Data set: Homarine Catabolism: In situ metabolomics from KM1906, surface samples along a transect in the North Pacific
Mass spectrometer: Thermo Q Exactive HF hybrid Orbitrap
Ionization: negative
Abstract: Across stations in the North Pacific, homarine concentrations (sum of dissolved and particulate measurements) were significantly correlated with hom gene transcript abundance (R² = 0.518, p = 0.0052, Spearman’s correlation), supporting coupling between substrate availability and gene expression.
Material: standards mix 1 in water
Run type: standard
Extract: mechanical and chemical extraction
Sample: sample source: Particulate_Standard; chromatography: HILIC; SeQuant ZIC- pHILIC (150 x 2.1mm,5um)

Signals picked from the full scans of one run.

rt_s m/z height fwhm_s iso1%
346 214.081 5.8e5 8 -
348 73.028 8.8e5 27 -
348 61.987 3.3e6 6 -
348 96.976 8.7e5 23 -
351 95.979 1.3e6 47 -
353 96.976 7.7e5 5 -
356 61.987 3.5e6 8 -
358 116.927 8.9e5 9 -
360 73.028 9.5e5 33 -
360 61.017 3.7e5 4 -
361 95.979 1.4e6 11 -
361 96.976 8.6e5 10 -
365 116.034 2.5e6 47 6
365 214.081 4.8e5 4 -
367 96.976 9.4e5 8 -
368 116.927 7.4e5 7 -
371 74.024 7.1e5 48 -
371 101.060 3.3e5 49 -
383 83.024 5.2e5 6 -
384 96.976 8.8e5 26 -
386 106.040 9.4e5 6 -
387 95.979 1.3e6 44 -
391 214.081 4.6e5 15 -
393 155.009 1.0e7 72 -
393 111.019 6.4e6 72 5
393 83.024 3.9e5 5 -
394 130.086 3.2e6 55 -
394 61.987 2.7e6 7 -
394 106.040 1.1e6 6 -
397 128.034 9.1e6 41 -
400 96.976 8.5e5 10 -
401 148.043 1.1e6 30 -
401 328.975 5.0e5 72 15
402 129.038 5.5e5 40 -
405 83.024 5.4e5 6 -
406 61.987 2.8e6 5 -
406 106.040 1.8e6 4 -
406 80.964 8.5e5 68 -
406 74.993 3.6e5 31 -
406 107.035 3.4e5 4 -
409 95.951 1.3e6 9 -
411 96.959 1.1e6 15 -
412 73.028 4.6e5 135 -
414 152.001 4.2e5 22 -
415 182.049 5.3e6 24 -
415 95.951 1.5e6 16 -
416 96.976 9.1e5 12 -
416 168.033 3.5e5 21 -
417 61.987 3.1e6 11 -
417 106.040 2.1e6 4 -
417 107.035 4.7e5 8 -
417 211.912 4.1e5 10 -
417 132.056 3.4e5 5 -
417 109.040 3.2e5 5 -
418 146.045 3.7e6 48 -
418 122.975 2.0e6 21 -
418 244.050 1.6e6 22 9
419 61.017 6.0e5 10 -
419 118.941 3.4e5 23 -
419 212.236 3.3e5 10 -
419 183.052 3.2e5 20 -
421 87.044 5.2e5 63 -
422 101.060 3.4e5 96 -
423 96.976 9.3e5 7 -
424 320.011 3.4e5 30 -
426 116.928 8.6e5 57 -
426 74.993 6.0e5 20 -
429 214.081 4.3e5 11 -
430 96.976 9.2e5 8 -
430 74.993 5.6e5 5 -
431 95.979 1.4e6 25 -
431 106.040 1.0e6 10 -
436 61.017 3.3e5 7 -
437 61.987 2.9e6 9 -
440 96.976 9.2e5 10 -
447 61.987 3.3e6 8 -
447 87.044 4.7e5 119 -
448 96.976 9.4e5 4 -
448 74.993 8.2e5 18 -
448 95.979 1.4e6 24 -
448 264.109 5.1e5 19 13
453 76.969 4.0e6 812 -
453 61.987 3.5e6 6 -
456 61.987 3.3e6 8 -
460 61.017 3.4e5 4 -
461 154.947 2.6e6 51 -
462 174.954 4.2e5 44 -
463 96.976 8.6e5 4 -
463 106.040 8.1e5 5 -
465 61.987 3.1e6 5 -
465 95.979 1.4e6 24 -
468 172.957 5.7e6 49 -
468 116.927 1.3e6 64 -
468 310.902 5.9e5 23 22
468 235.953 3.2e5 62 -
469 96.976 9.4e5 6 -
469 173.957 6.4e5 47 -
469 292.892 4.8e5 25 -
470 61.987 3.0e6 12 -
470 74.993 1.1e6 24 -
